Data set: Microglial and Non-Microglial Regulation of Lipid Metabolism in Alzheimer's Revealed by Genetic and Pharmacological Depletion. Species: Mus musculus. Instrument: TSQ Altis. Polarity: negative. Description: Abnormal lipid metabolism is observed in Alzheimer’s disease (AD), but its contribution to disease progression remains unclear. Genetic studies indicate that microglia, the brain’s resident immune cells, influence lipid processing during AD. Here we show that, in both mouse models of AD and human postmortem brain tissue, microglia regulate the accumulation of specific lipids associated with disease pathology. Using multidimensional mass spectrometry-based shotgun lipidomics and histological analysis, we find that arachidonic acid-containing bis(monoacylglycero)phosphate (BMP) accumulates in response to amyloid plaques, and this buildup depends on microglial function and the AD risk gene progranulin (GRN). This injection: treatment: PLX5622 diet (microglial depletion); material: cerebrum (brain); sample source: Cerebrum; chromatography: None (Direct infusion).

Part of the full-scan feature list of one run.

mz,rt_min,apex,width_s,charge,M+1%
659.2,0.04,1.8e4,6,-,-
829.6,0.04,1.7e4,5,-,-
793.8,0.05,2.5e4,6,-,-
958.6,0.05,2.4e4,5,-,-
846.8,0.05,2.2e4,6,-,-
897.5,0.05,2.0e4,5,-,-
704.1,0.05,1.7e4,3,-,-
935.7,0.05,1.5e4,6,-,-
971.7,0.05,1.4e4,7,-,-
916.2,0.05,1.3e4,7,-,-
939.0,0.05,1.3e4,7,-,-
853.2,0.05,1.1e4,5,-,-
654.1,0.05,1.0e4,4,-,-
732.1,0.05,8.4e3,5,-,-
876.7,0.07,2.6e4,4,-,-
900.6,0.07,2.5e4,6,-,-
982.6,0.07,2.0e4,5,-,-
800.9,0.07,1.8e4,6,-,-
685.0,0.07,1.6e4,7,-,-
891.4,0.07,1.5e4,6,-,-
614.9,0.07,1.2e4,8,-,-
660.7,0.07,1.1e4,3,-,-
831.3,0.07,1.0e4,3,-,-
960.6,0.08,1.9e4,6,-,-
694.7,0.08,1.5e4,6,-,-
675.8,0.08,1.2e4,6,-,-
977.0,0.08,1.1e4,3,-,-
705.8,0.08,1.0e4,6,-,-
768.9,0.09,2.3e4,4,-,-
808.7,0.09,2.0e4,8,-,-
796.1,0.09,1.9e4,5,-,-
803.3,0.09,1.7e4,10,-,-
695.2,0.09,1.6e4,10,-,-
608.5,0.09,1.5e4,7,-,-
856.8,0.09,1.3e4,6,-,-
677.2,0.09,1.2e4,3,-,-
641.0,0.09,1.1e4,4,-,-
635.8,0.09,3.4e3,5,-,-
792.2,0.11,1.8e4,6,1,78
770.3,0.11,1.5e4,13,-,-
638.2,0.11,1.3e4,5,-,-
741.8,0.11,1.2e4,7,-,-
847.9,0.11,1.1e4,5,-,-
953.3,0.12,1.5e4,8,-,-
922.7,0.12,1.4e4,9,-,-
902.0,0.12,1.4e4,6,-,-
742.1,0.12,1.3e4,6,-,-
602.1,0.12,1.0e4,6,-,-
880.9,0.12,1.0e4,7,-,-
830.1,0.12,8.5e3,6,-,-
986.2,0.13,2.1e4,9,-,-
877.3,0.13,1.8e4,13,-,-
715.2,0.13,1.6e4,5,-,-
893.1,0.13,1.5e4,5,-,-
690.3,0.13,1.5e4,6,-,-
656.3,0.13,1.5e4,5,1,47
674.2,0.13,1.4e4,7,-,-
782.1,0.13,1.3e4,9,-,-
693.0,0.13,1.2e4,6,-,-
719.1,0.13,1.2e4,6,-,-
734.4,0.13,1.0e4,12,-,-
634.3,0.13,7.0e3,5,-,-
605.6,0.13,2.9e3,3,-,-
630.3,0.15,3.3e4,2,1,48
990.5,0.15,2.5e4,3,-,-
629.3,0.15,2.1e4,3,-,-
787.9,0.15,1.9e4,10,-,-
859.7,0.15,1.7e4,4,-,-
852.7,0.15,1.6e4,8,1,76
831.9,0.15,1.5e4,6,-,-
640.5,0.15,1.2e4,5,-,-
682.2,0.15,1.1e4,5,-,-
650.5,0.15,1.0e4,6,-,-
626.2,0.15,1.0e4,16,-,-
926.1,0.15,9.5e3,5,-,-
636.1,0.15,3.4e3,5,-,-
780.7,0.16,1.9e4,6,-,-
993.3,0.16,1.5e4,10,-,-
929.2,0.16,1.4e4,12,-,-
733.3,0.16,1.3e4,10,-,-
941.3,0.16,1.3e4,5,-,-
609.1,0.16,1.2e4,10,-,-
676.4,0.16,1.2e4,3,-,-
668.1,0.16,1.0e4,5,-,-
644.1,0.16,9.3e3,7,-,-
802.0,0.16,8.6e3,7,-,-
640.1,0.16,6.5e3,11,-,-
859.1,0.17,1.8e4,5,-,-
845.2,0.17,1.5e4,9,-,-
855.9,0.17,1.5e4,6,-,-
932.1,0.17,1.5e4,6,-,-
831.1,0.17,1.4e4,3,-,-
936.1,0.17,1.3e4,6,-,-
884.3,0.17,1.2e4,8,-,-
740.0,0.17,6.4e3,7,-,-
958.1,0.19,1.4e4,3,-,-
949.9,0.19,1.3e4,10,-,-
666.2,0.19,1.2e4,3,-,-
894.6,0.19,1.1e4,5,-,-
981.2,0.20,1.9e4,8,-,-
825.4,0.20,1.8e4,6,-,-
762.3,0.20,1.8e4,2,-,-
781.4,0.20,1.7e4,9,-,-
723.8,0.20,1.6e4,8,-,-
735.3,0.20,1.6e4,6,1,72
697.3,0.20,1.1e4,6,-,-
928.0,0.20,9.5e3,6,-,-
675.5,0.20,9.4e3,3,-,-
606.0,0.20,4.3e3,6,-,-
820.2,0.21,2.3e4,6,-,-
905.4,0.21,2.3e4,4,-,-
902.4,0.21,2.3e4,3,-,-
986.7,0.21,2.2e4,7,-,-
766.1,0.21,1.9e4,6,-,-
959.9,0.21,1.8e4,5,-,-
666.9,0.21,1.7e4,5,-,-
601.9,0.21,1.6e4,6,-,-
901.5,0.21,1.4e4,4,-,-
612.3,0.21,1.2e4,10,-,-
696.4,0.21,1.2e4,6,-,-
746.1,0.21,1.0e4,6,-,-
885.1,0.23,3.4e4,6,-,-
880.4,0.23,2.4e4,4,-,-
909.4,0.23,2.2e4,6,1,66
969.8,0.23,2.0e4,9,-,-
968.8,0.23,1.9e4,11,-,-
641.1,0.23,1.8e4,5,-,-
942.9,0.23,1.5e4,6,-,-
740.8,0.23,1.5e4,5,-,-
732.8,0.23,1.4e4,3,-,-
601.1,0.23,1.2e4,11,-,-
712.2,0.23,1.2e4,4,-,-
805.8,0.23,8.9e3,6,-,-
669.8,0.23,8.6e3,6,-,-
661.1,0.23,7.8e3,6,-,-
668.5,0.23,5.5e3,3,-,-
708.8,0.24,4.4e4,5,-,-
980.7,0.24,2.0e4,4,-,-
935.4,0.24,1.8e4,4,-,-
824.3,0.24,1.8e4,10,-,-
998.6,0.24,1.8e4,11,-,-
863.0,0.24,1.8e4,10,-,-
793.2,0.24,1.5e4,8,-,-
797.9,0.24,1.5e4,5,-,-
784.8,0.24,1.2e4,5,-,-
605.1,0.24,1.1e4,8,-,-
866.9,0.25,2.6e4,4,-,-
729.3,0.25,2.4e4,3,-,-
722.7,0.25,2.3e4,4,-,-
978.3,0.25,2.2e4,4,-,-
931.2,0.25,2.1e4,7,-,-
973.7,0.25,1.9e4,5,-,-
865.5,0.25,1.9e4,6,-,-
778.1,0.25,1.8e4,7,-,-
923.3,0.25,1.7e4,9,-,-
854.4,0.25,1.6e4,4,-,-
643.1,0.25,1.4e4,13,-,-
937.3,0.25,1.4e4,3,1,84
979.8,0.25,1.3e4,10,-,-
736.0,0.25,1.0e4,4,-,-
676.7,0.25,9.0e3,6,-,-
869.1,0.27,1.9e4,3,-,-
763.9,0.27,9.8e3,3,-,-
989.1,0.28,2.5e4,6,-,-
997.6,0.28,1.8e4,7,-,-
982.0,0.28,1.6e4,4,-,-
673.7,0.28,1.3e4,6,-,-
954.2,0.29,2.0e4,2,-,-
946.3,0.29,1.5e4,2,-,-
957.6,0.29,1.2e4,9,-,-
858.5,0.31,5.3e4,3,-,-
846.4,0.31,3.3e4,6,-,-
987.3,0.31,2.7e4,6,-,-
831.5,0.31,2.7e4,4,-,-
870.2,0.31,2.6e4,2,-,-
893.3,0.31,2.1e4,5,-,-
730.3,0.31,2.0e4,3,-,-
812.1,0.31,1.8e4,10,-,-
611.2,0.31,1.1e4,7,-,-
814.4,0.32,3.6e4,6,-,-
847.8,0.32,3.0e4,13,-,-
914.8,0.32,2.9e4,15,-,-
950.7,0.32,2.6e4,9,-,-
902.6,0.32,2.5e4,6,-,-
657.1,0.32,2.4e4,6,-,-
702.3,0.32,2.2e4,6,-,-
638.6,0.32,2.1e4,3,-,-
947.9,0.32,1.8e4,5,-,-
988.0,0.32,1.7e4,6,-,-
949.4,0.32,1.5e4,3,-,-
860.4,0.33,5.4e4,7,1,76
979.3,0.33,3.6e4,6,-,-
879.9,0.33,3.1e4,7,-,-
637.5,0.33,3.0e4,9,-,-
666.7,0.33,2.8e4,6,-,-
925.6,0.33,2.5e4,11,-,-
807.9,0.33,2.0e4,6,-,-
626.5,0.33,1.7e4,3,-,-
918.1,0.33,1.6e4,6,-,-
905.9,0.35,4.3e4,3,-,-
922.2,0.35,3.0e4,6,-,-
694.3,0.35,2.8e4,6,-,-
896.0,0.35,2.5e4,7,-,-
787.1,0.35,2.4e4,6,-,-
954.7,0.35,2.4e4,20,-,-
677.5,0.35,2.4e4,6,-,-
670.4,0.35,2.3e4,7,-,-
967.6,0.35,2.2e4,9,-,-
874.5,0.36,3.3e4,5,-,-
644.5,0.36,3.2e4,5,-,-
664.6,0.36,2.8e4,6,-,-
930.7,0.36,2.7e4,6,-,-
936.7,0.36,2.4e4,15,-,-
992.7,0.36,2.0e4,5,-,-
949.8,0.36,1.4e4,3,-,-
627.9,0.36,8.1e3,5,-,-
975.5,0.37,4.0e4,3,-,-
997.0,0.37,3.7e4,6,1,47
649.4,0.37,3.6e4,16,-,-
881.7,0.37,3.4e4,15,-,-
652.4,0.37,2.6e4,9,-,-
631.4,0.37,2.6e4,6,-,-
899.7,0.37,2.5e4,11,-,-
942.0,0.37,2.5e4,6,-,-
921.4,0.37,2.4e4,8,-,-
622.4,0.37,2.4e4,6,-,-
713.0,0.37,2.1e4,8,-,-
985.9,0.37,1.9e4,11,-,-
876.8,0.39,4.9e4,4,1,54
757.5,0.39,4.8e4,20,-,-
856.9,0.39,4.8e4,8,-,-
871.6,0.39,4.6e4,7,1,87
893.6,0.39,3.4e4,10,-,-
897.7,0.39,3.3e4,12,-,-
882.3,0.39,3.3e4,4,-,-
912.3,0.39,3.0e4,7,-,-
647.3,0.39,3.0e4,6,-,-
671.2,0.39,2.7e4,9,-,-
623.6,0.39,2.5e4,6,-,-
932.7,0.39,2.3e4,16,-,-
901.2,0.39,1.9e4,14,-,-
639.1,0.39,1.6e4,6,-,-
821.2,0.40,3.7e4,7,-,-
916.6,0.40,3.6e4,13,1,67
966.9,0.40,3.6e4,12,-,-
957.5,0.40,3.1e4,10,-,-
974.8,0.40,3.0e4,8,-,-
803.9,0.40,3.0e4,14,-,-
734.3,0.40,2.8e4,6,-,-
874.1,0.40,1.9e4,6,-,-
604.0,0.40,1.9e4,9,-,-
627.0,0.40,1.9e4,6,-,-
944.3,0.40,1.8e4,14,-,-
783.5,0.41,5.0e4,23,-,-
976.5,0.41,3.0e4,16,-,-
991.8,0.41,2.9e4,11,-,-
902.9,0.41,2.9e4,3,-,-
971.1,0.41,2.3e4,12,-,-
928.3,0.41,1.9e4,6,-,-
962.6,0.41,1.9e4,14,-,-
657.5,0.43,3.4e4,7,-,-
953.4,0.43,3.3e4,14,-,-
942.7,0.43,3.0e4,14,-,-
614.4,0.43,2.8e4,15,-,-
918.6,0.43,2.6e4,12,-,-
650.5,0.43,2.4e4,7,-,-
610.2,0.43,2.0e4,10,-,-
632.7,0.43,1.7e4,9,-,-
983.5,0.44,3.5e4,4,-,-
933.5,0.44,3.2e4,6,-,-
874.8,0.44,2.8e4,14,-,-
716.1,0.44,2.6e4,4,-,-
612.5,0.44,2.6e4,10,-,-
708.1,0.44,1.7e4,6,-,-
623.3,0.45,4.8e4,11,1,42
663.4,0.45,3.4e4,8,-,-
913.1,0.45,3.2e4,7,-,-
648.5,0.45,2.7e4,19,-,-
827.6,0.47,5.9e4,29,-,-
876.6,0.47,4.4e4,8,-,-
982.7,0.47,3.7e4,11,1,69
606.4,0.47,3.5e4,10,-,-
696.4,0.47,3.5e4,18,-,-
950.5,0.47,3.3e4,12,1,82
909.0,0.47,3.3e4,10,-,-
964.8,0.47,2.9e4,16,-,-
923.7,0.47,2.7e4,13,-,-
906.0,0.47,2.7e4,6,-,-
968.9,0.47,2.4e4,15,-,-
819.0,0.48,5.2e4,4,-,-
829.2,0.48,3.5e4,15,-,-
966.1,0.48,3.0e4,9,-,-
934.6,0.48,2.7e4,10,-,-
707.4,0.48,2.7e4,18,-,-
938.7,0.48,2.6e4,9,-,-
968.5,0.48,2.5e4,10,-,-
900.6,0.48,2.5e4,13,-,-
993.7,0.48,2.4e4,14,-,-
972.6,0.48,2.4e4,8,-,-
782.6,0.49,6.1e4,19,-,-
927.4,0.49,4.0e4,5,-,-
913.4,0.49,3.5e4,11,-,-
923.3,0.49,3.3e4,9,-,-
949.5,0.49,2.9e4,8,-,-
627.4,0.49,2.3e4,20,-,-
967.8,0.49,2.2e4,5,-,-
907.6,0.51,4.6e4,5,1,71
674.5,0.51,4.5e4,11,-,-
846.2,0.51,3.4e4,6,-,-
912.6,0.51,3.1e4,16,-,-
665.1,0.51,2.8e4,6,-,-
955.9,0.51,2.7e4,4,-,-
939.2,0.51,2.7e4,16,-,-
970.6,0.51,2.6e4,6,-,-
855.1,0.51,2.4e4,8,-,-
967.2,0.52,3.7e4,7,-,-
941.5,0.52,3.2e4,14,-,-
992.9,0.52,3.1e4,6,-,-
955.4,0.52,3.1e4,12,1,82
987.8,0.52,3.0e4,13,-,-
963.4,0.52,2.8e4,18,-,-
984.6,0.52,2.5e4,10,-,-
980.7,0.52,2.0e4,15,-,-
935.0,0.52,1.8e4,7,-,-
996.7,0.54,3.4e4,20,-,-
974.6,0.54,3.0e4,10,-,-
668.3,0.54,2.3e4,6,-,-
999.5,0.54,2.1e4,15,-,-
852.1,0.54,2.0e4,6,-,-
692.0,0.54,2.0e4,7,-,-
930.0,0.54,1.5e4,9,-,-
861.2,0.55,4.1e4,14,-,-
898.5,0.55,3.8e4,4,-,-
665.5,0.55,3.8e4,10,-,-
619.2,0.55,3.3e4,6,-,-
682.5,0.55,3.0e4,9,-,-
932.1,0.55,2.7e4,11,-,-
950.9,0.55,2.6e4,7,-,-
991.4,0.55,2.5e4,13,-,-
989.7,0.55,2.4e4,6,-,-
668.7,0.55,2.4e4,10,-,-
649.7,0.55,2.3e4,8,-,-
980.1,0.55,2.1e4,5,-,-
830.4,0.56,5.5e4,12,-,-
720.5,0.56,5.4e4,18,-,-
880.6,0.56,4.6e4,12,-,-
901.5,0.56,4.0e4,11,-,-
759.8,0.56,3.8e4,8,-,-
629.4,0.56,3.4e4,22,-,-
623.6,0.56,3.2e4,8,-,-
874.4,0.56,2.9e4,14,-,-
957.8,0.56,2.7e4,10,-,-
939.6,0.56,2.5e4,5,1,91
604.5,0.58,3.9e4,4,-,-
847.2,0.58,3.6e4,7,-,-
610.5,0.58,2.7e4,24,-,-
920.5,0.58,2.7e4,35,-,-
873.2,0.58,2.6e4,16,-,-
831.1,0.59,3.7e4,11,-,-
934.0,0.59,3.3e4,6,-,-
998.5,0.59,3.2e4,6,-,-
972.0,0.59,2.2e4,6,-,-
609.0,0.59,2.0e4,6,-,-
848.1,0.60,4.9e4,5,-,-
713.3,0.60,4.0e4,11,-,-
737.9,0.60,3.5e4,18,-,-
992.5,0.60,3.2e4,6,-,-
924.2,0.60,3.2e4,7,-,-
952.3,0.60,3.1e4,6,-,-
979.6,0.60,3.1e4,11,-,-
982.2,0.60,2.8e4,7,-,-
630.5,0.60,2.6e4,6,-,-
987.1,0.60,2.4e4,8,-,-
920.1,0.60,2.3e4,9,-,-
632.7,0.60,2.0e4,6,-,-
968.3,0.60,1.9e4,4,1,96
987.5,0.62,5.5e4,4,-,-
741.3,0.62,4.3e4,5,-,-
914.1,0.62,3.7e4,5,-,-
937.5,0.62,3.6e4,8,1,76
985.6,0.62,3.2e4,8,-,-
945.4,0.62,3.2e4,10,-,-
984.8,0.62,3.0e4,8,-,-
997.5,0.62,2.9e4,5,-,-
629.8,0.62,1.4e4,6,-,-
907.3,0.63,4.9e4,7,-,-
647.3,0.63,4.5e4,26,-,-
650.5,0.63,3.6e4,9,-,-
922.1,0.63,2.5e4,4,-,-
761.8,0.64,4.6e4,6,-,-
909.6,0.64,4.6e4,18,-,-
967.6,0.64,3.0e4,10,-,-
714.1,0.64,2.8e4,10,-,-
668.2,0.64,2.6e4,10,-,-
905.6,0.66,5.0e4,9,-,-
986.7,0.66,4.1e4,39,-,-
902.6,0.66,3.1e4,21,-,-
704.9,0.66,3.1e4,6,-,-
925.2,0.66,3.1e4,10,-,-
969.7,0.66,3.0e4,6,1,86
